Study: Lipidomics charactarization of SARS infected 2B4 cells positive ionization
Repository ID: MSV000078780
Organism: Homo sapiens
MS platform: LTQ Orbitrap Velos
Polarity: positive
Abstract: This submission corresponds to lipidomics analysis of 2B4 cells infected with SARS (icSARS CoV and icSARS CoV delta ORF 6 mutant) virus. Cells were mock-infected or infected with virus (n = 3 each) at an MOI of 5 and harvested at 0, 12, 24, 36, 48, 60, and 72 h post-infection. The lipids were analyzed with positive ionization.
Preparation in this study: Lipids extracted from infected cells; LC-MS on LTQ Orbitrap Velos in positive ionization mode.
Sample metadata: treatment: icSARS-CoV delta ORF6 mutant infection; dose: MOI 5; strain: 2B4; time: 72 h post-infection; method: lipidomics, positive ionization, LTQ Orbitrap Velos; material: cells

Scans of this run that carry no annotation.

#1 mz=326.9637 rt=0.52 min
strong (>30%): 251.199 326.961
medium (5-30%): 95.085 96.995 109.100 121.100 123.116 135.116 215.178 233.189 252.202 280.225
weak (<5%): 107.085 133.100 147.046 173.061 308.221 309.222

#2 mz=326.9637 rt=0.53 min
strong (>30%): 251.004 308.192 309.155
medium (5-30%): 133.019 174.950 177.073 221.000 239.090 252.047 253.165 267.147 269.134 280.248 281.154 283.146 291.225 310.064 318.243

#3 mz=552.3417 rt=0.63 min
strong (>30%): 534.279 535.226 543.448
medium (5-30%): 433.151 447.270 492.264 508.208 509.292 516.226 517.251 524.409 529.941 541.177
weak (<5%): 367.307 465.265 490.330 493.283 536.143

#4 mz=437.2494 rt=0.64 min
strong (>30%): 437.247
medium (5-30%): 98.984 210.948
weak (<5%): 121.099 125.095 157.107 172.148 210.185 212.945 230.860 377.187 377.229 419.188 419.246 419.269

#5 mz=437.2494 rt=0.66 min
strong (>30%): 419.206 420.186
medium (5-30%): 322.970 324.881 339.189 375.194 377.231 391.204 393.099 394.082 401.108 402.355 415.322 418.204 428.056 428.714
weak (<5%): 309.228 323.894

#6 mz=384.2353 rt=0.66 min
strong (>30%): 197.057 263.043 365.208
medium (5-30%): 109.100 110.069 115.054 136.038 186.020 193.050 198.063 201.113 213.052 220.198 237.751 337.313 347.235 355.770 366.207

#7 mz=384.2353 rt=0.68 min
strong (>30%): 366.241 367.167
medium (5-30%): 263.069 323.101 324.181 338.219 340.191 341.364 348.298 349.195 356.334 365.358 368.082 375.006 375.886 384.233
weak (<5%): 285.027 294.151

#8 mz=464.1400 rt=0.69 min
strong (>30%): 92.117 123.055 138.072 202.083 234.116 234.129 404.935 443.042 446.002

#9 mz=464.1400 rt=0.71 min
strong (>30%): 446.240 447.099
medium (5-30%): 392.250 404.199 407.186 418.123 420.173 428.097 429.331 430.500 434.048 435.318 436.297 441.761 442.873 448.109 455.210 456.225

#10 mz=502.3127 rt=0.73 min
strong (>30%): 121.028 409.103
medium (5-30%): 119.085 133.085 165.090 291.230 333.074 361.271 395.064 485.124
weak (<5%): 384.715

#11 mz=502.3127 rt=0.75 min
strong (>30%): 361.191 484.183 485.276
medium (5-30%): 281.025 415.075 442.470 458.204 459.310 466.376 467.297 472.187 486.442 493.095 493.897
weak (<5%): 417.423 430.963

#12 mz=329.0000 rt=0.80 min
strong (>30%): 252.902 311.189
medium (5-30%): 171.135 174.970 201.064 215.039 229.082 250.929
weak (<5%): 97.097 131.048 177.029 247.181 269.108 312.014

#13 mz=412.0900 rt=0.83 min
strong (>30%): 394.204 395.181
medium (5-30%): 299.159 323.127 349.350 350.333 355.162 366.166 368.177 369.116 370.133 376.327 377.249 384.103 393.376 402.881 403.818 404.448

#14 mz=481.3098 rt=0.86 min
strong (>30%): 481.311
medium (5-30%): 95.085 169.045 340.291 383.326 403.960 404.936 405.943 445.025 446.000 463.035
weak (<5%): 98.968 173.909 175.027 356.809 367.878 460.733

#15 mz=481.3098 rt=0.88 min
strong (>30%): 463.121 463.987 472.396
medium (5-30%): 340.280 383.276 419.262 437.146 438.032 445.455 446.186 465.078
weak (<5%): 421.378 450.170

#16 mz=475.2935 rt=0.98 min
strong (>30%): 419.184
medium (5-30%): 363.152 415.170 416.270 457.175 458.230
weak (<5%): 431.279 466.069

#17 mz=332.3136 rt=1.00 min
strong (>30%): 314.139 315.126
medium (5-30%): 108.080 109.062 122.001 254.031 255.028 256.054 260.217 272.152 284.332 288.155 289.249 290.305 296.219 297.190 304.158 316.089

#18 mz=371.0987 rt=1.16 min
strong (>30%): 285.008 355.067
medium (5-30%): 91.057 111.043 129.055 133.085 266.996 268.262 268.978
weak (<5%): 293.056

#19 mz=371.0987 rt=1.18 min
strong (>30%): 355.044
medium (5-30%): 259.126 268.315 353.187 354.153
weak (<5%): 128.968 146.988 241.153

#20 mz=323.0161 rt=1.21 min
strong (>30%): 323.016
medium (5-30%): 304.022 305.026
weak (<5%): 98.984 175.003 251.033 269.974 295.021

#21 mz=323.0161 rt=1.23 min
strong (>30%): 305.117
medium (5-30%): 208.972 210.870 212.995 261.134 263.059 267.122 279.088 287.275 287.972 300.924 304.175 306.057
weak (<5%): 210.110 243.141 249.093 277.006 295.118

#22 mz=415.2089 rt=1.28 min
strong (>30%): 119.011
medium (5-30%): 126.977 132.993 277.027 295.067 397.113
weak (<5%): 279.089

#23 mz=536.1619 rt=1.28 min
strong (>30%): 149.044 281.049 299.060 415.033
medium (5-30%): 167.054 221.083 223.062 341.015 344.974 359.026 520.913
weak (<5%): 239.093

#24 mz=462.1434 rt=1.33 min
strong (>30%): 444.164 445.102
medium (5-30%): 453.247
weak (<5%): 453.929

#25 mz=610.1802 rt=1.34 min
strong (>30%): 285.008 355.067
medium (5-30%): 149.044 221.083 239.093 281.049 299.059 400.981 415.033 418.992
weak (<5%): 344.972

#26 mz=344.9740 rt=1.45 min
strong (>30%): 327.088
medium (5-30%): 233.060 314.999 326.098 328.133 329.039

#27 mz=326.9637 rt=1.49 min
strong (>30%): 98.984 326.962
medium (5-30%): 174.991 233.035
weak (<5%): 153.069 229.100 251.046 268.978 285.008 308.060

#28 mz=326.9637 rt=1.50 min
strong (>30%): 250.953
medium (5-30%): 133.046 174.916 309.152

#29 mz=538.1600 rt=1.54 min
strong (>30%): 149.044 281.049 283.046 299.060 300.060 301.057 417.032 521.914
medium (5-30%): 151.040 167.054 221.082 282.050 343.013 344.971 346.971 361.023 460.947 522.912

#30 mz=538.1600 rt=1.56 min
strong (>30%): 521.151
medium (5-30%): 281.020 282.984 505.059 520.232
weak (<5%): 282.129 519.415

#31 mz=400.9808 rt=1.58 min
strong (>30%): 300.116 383.214 384.217 400.987
medium (5-30%): 227.062 270.099 284.293 299.216 301.174 327.022 329.233 341.176 357.236 365.249 382.460 386.038 391.450 392.799

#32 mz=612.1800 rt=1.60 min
strong (>30%): 285.008 355.067 356.068 357.065
medium (5-30%): 149.043 221.082 223.080 239.093 281.049 283.047 286.008 287.004 299.059 301.059 346.973 402.982 417.028 420.990

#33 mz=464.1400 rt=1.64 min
strong (>30%): 404.936 446.003
medium (5-30%): 120.947 166.828 264.888 305.831 312.092 343.083

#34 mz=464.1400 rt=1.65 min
strong (>30%): 446.073 447.087 455.257 464.141
medium (5-30%): 197.009 339.350 404.109 405.251 419.967 428.146 429.200 456.197
weak (<5%): 317.783 401.270 421.945 436.490

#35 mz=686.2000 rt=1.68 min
strong (>30%): 429.056 430.058 431.058
medium (5-30%): 341.973 343.060 355.037 356.021 357.087 588.400 599.287 642.224 664.745 668.378 669.262 674.056 674.759
weak (<5%): 677.558

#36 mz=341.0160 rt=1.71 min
strong (>30%): 323.125
medium (5-30%): 281.200 285.238 297.242 299.171 322.167 324.174 325.070 326.014
weak (<5%): 284.166

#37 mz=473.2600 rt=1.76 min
strong (>30%): 413.204 429.161 431.094 455.158 456.118 464.504
medium (5-30%): 341.280 375.208 376.930 386.690 399.209 411.180 416.145 417.352 430.259 437.214 445.359 452.690

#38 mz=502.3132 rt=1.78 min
strong (>30%): 119.084 121.027 133.085 165.090 291.229 361.271 474.088 485.123
medium (5-30%): 121.064 133.098 155.957 203.194 255.722 267.158 292.179 395.056 401.487 445.757

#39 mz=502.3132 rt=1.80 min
strong (>30%): 361.297 484.114 485.367
medium (5-30%): 280.993 415.183 458.192 459.266 467.219 480.113 493.062 493.784
weak (<5%): 466.070

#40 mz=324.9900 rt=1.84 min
strong (>30%): 151.072 165.087 252.036 254.959 269.126 278.812 296.024 297.007 313.002
medium (5-30%): 95.085 98.983 107.085 135.116 207.815 306.028 307.148

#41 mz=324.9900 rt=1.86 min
strong (>30%): 307.155
medium (5-30%): 209.113 211.137 227.138 255.128 263.121 265.149 269.149 279.159 280.034 281.161 289.227 290.053 306.245 308.133
weak (<5%): 212.975 283.075 294.906

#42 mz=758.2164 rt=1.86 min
strong (>30%): 149.044 184.072 281.049 299.060 359.026
medium (5-30%): 118.859 167.054 172.786 177.101 221.083 225.041 239.094 248.898 341.016 344.972 355.069 415.034 552.216

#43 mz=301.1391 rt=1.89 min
strong (>30%): 301.140
medium (5-30%): 164.920 240.230 245.078
weak (<5%): 106.105 106.993 108.037 120.881 255.102 256.054 258.030 291.314

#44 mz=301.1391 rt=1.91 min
strong (>30%): 283.117 284.103
medium (5-30%): 213.228 239.143 240.302 241.175 243.249 245.190 255.228 258.075 269.171 273.153
weak (<5%): 187.121 223.164 257.085

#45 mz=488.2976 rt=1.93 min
strong (>30%): 415.218 470.216 471.215
medium (5-30%): 119.092 294.969 401.021 426.274 428.120 444.189 445.291 452.900 459.232 466.025 472.777 476.298 477.775 479.065 480.316

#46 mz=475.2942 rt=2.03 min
strong (>30%): 419.185
medium (5-30%): 363.131 416.172 457.170 458.180

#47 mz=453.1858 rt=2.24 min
strong (>30%): 453.185
medium (5-30%): 435.328
weak (<5%): 95.085 102.127 139.965 180.060 210.184 219.044 290.992 291.908 299.335 319.115 369.122

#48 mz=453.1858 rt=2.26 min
strong (>30%): 435.264 436.161
medium (5-30%): 210.243 352.119 391.446 393.249 407.219 408.399 409.213 410.193 411.253 417.329 434.413 437.020 438.475 444.468 448.003
weak (<5%): 350.380

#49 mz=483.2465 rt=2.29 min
strong (>30%): 415.179 465.105
medium (5-30%): 199.070 227.087 313.294 439.123 446.991 466.024 467.073 474.365 475.254
weak (<5%): 423.322 472.054

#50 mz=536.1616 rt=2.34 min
strong (>30%): 149.044 281.049 299.060 415.033
medium (5-30%): 167.054 221.083 223.062 239.093 341.015 344.974 359.026 520.916

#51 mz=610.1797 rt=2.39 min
strong (>30%): 285.008 355.067
medium (5-30%): 149.044 221.083 239.093 281.049 299.060 344.975 400.981 415.034 418.992

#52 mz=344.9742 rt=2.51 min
strong (>30%): 327.132
medium (5-30%): 233.053 328.034 329.014
weak (<5%): 299.214 301.138 309.183

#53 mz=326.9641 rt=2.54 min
strong (>30%): 98.984 326.962
medium (5-30%): 174.991 233.035
weak (<5%): 95.085 120.046 153.069 229.100 251.045 268.976 285.008 308.061

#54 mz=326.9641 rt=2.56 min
strong (>30%): 250.938
medium (5-30%): 132.984 174.991 308.358 309.155

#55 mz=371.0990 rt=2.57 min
strong (>30%): 285.008 355.067
medium (5-30%): 91.057 111.043 129.053 133.085 149.043 268.261 347.907
weak (<5%): 299.060 345.886

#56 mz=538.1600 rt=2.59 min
strong (>30%): 149.044 281.049 283.047 299.060 300.060 301.057 417.032 521.915 522.914
medium (5-30%): 151.040 167.055 223.063 282.050 344.973 346.972 361.023 460.948 502.051

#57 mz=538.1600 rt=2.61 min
strong (>30%): 505.070 521.073
medium (5-30%): 280.994 283.040 520.139
weak (<5%): 521.735

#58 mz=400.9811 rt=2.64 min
strong (>30%): 383.080
medium (5-30%): 201.115 255.196 298.229 299.169 300.181 301.164 323.108 327.020 339.219 341.185 356.203 357.164 359.292 365.353 384.102 385.973 391.815

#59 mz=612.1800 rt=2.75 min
strong (>30%): 182.083 221.082 285.007 287.005 355.067 356.068 357.064
medium (5-30%): 149.044 167.052 223.078 239.093 281.049 286.007 299.059 301.058 402.980 417.035 420.988

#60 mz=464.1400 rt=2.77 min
strong (>30%): 171.135 329.410 404.933 404.971 429.039 433.014
medium (5-30%): 158.088 238.050 324.065

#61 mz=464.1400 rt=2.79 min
strong (>30%): 446.133 447.166
medium (5-30%): 419.984 436.292 441.384 453.130 454.398 455.483 456.204 458.285
weak (<5%): 384.142 404.668 423.522 428.113 429.319 448.179

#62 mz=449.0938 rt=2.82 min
strong (>30%): 431.139 432.031
medium (5-30%): 393.084 430.143 433.111 439.495

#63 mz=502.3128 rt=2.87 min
strong (>30%): 119.085 121.027 133.085 306.301 319.877 333.002 361.271 409.104 431.087 440.070 475.096 485.072 485.121

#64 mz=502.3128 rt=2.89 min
strong (>30%): 361.359 484.239 485.252
medium (5-30%): 281.146 415.284 459.306 466.335 467.264 480.537 486.195 493.132 493.839
weak (<5%): 441.187 496.285

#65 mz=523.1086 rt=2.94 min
strong (>30%): 505.125
medium (5-30%): 184.032 479.342 480.725 504.278 506.037 514.422

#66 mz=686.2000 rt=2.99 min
strong (>30%): 429.067 430.077 431.104
medium (5-30%): 341.026 342.977 355.071 357.042 588.512 599.265 642.352 644.622 659.733 668.497 669.317 674.563 676.976
weak (<5%): 645.567 677.968

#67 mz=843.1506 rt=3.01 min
strong (>30%): 411.058 412.042
medium (5-30%): 808.114

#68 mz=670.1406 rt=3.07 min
strong (>30%): 653.200
medium (5-30%): 652.173 654.120
weak (<5%): 626.259 654.987 660.916

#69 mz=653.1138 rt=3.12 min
strong (>30%): 635.337 636.302
medium (5-30%): 184.068 467.390 468.453 517.076 609.291 617.274 618.269 625.236 634.455 644.410
weak (<5%): 397.262 555.317 575.620

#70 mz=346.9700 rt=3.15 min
strong (>30%): 108.044
medium (5-30%): 109.047 239.080 254.042 269.976 311.039 329.049

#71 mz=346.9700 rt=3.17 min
strong (>30%): 329.067
medium (5-30%): 108.021 301.174 311.238 328.407
weak (<5%): 330.984

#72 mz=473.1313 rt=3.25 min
strong (>30%): 413.073
medium (5-30%): 133.923 212.228 264.249 280.077 334.090 395.065
weak (<5%): 157.195 468.824

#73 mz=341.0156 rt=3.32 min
strong (>30%): 323.120 326.016
medium (5-30%): 265.119 267.215 277.188 281.262 285.212 295.321 297.090 305.267 322.146 324.056 325.070 331.371 332.188
weak (<5%): 97.126 235.137 263.171

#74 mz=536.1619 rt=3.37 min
strong (>30%): 149.044 281.049 299.060 415.033
medium (5-30%): 167.054 221.083 223.062 239.093 341.015 344.974 359.026
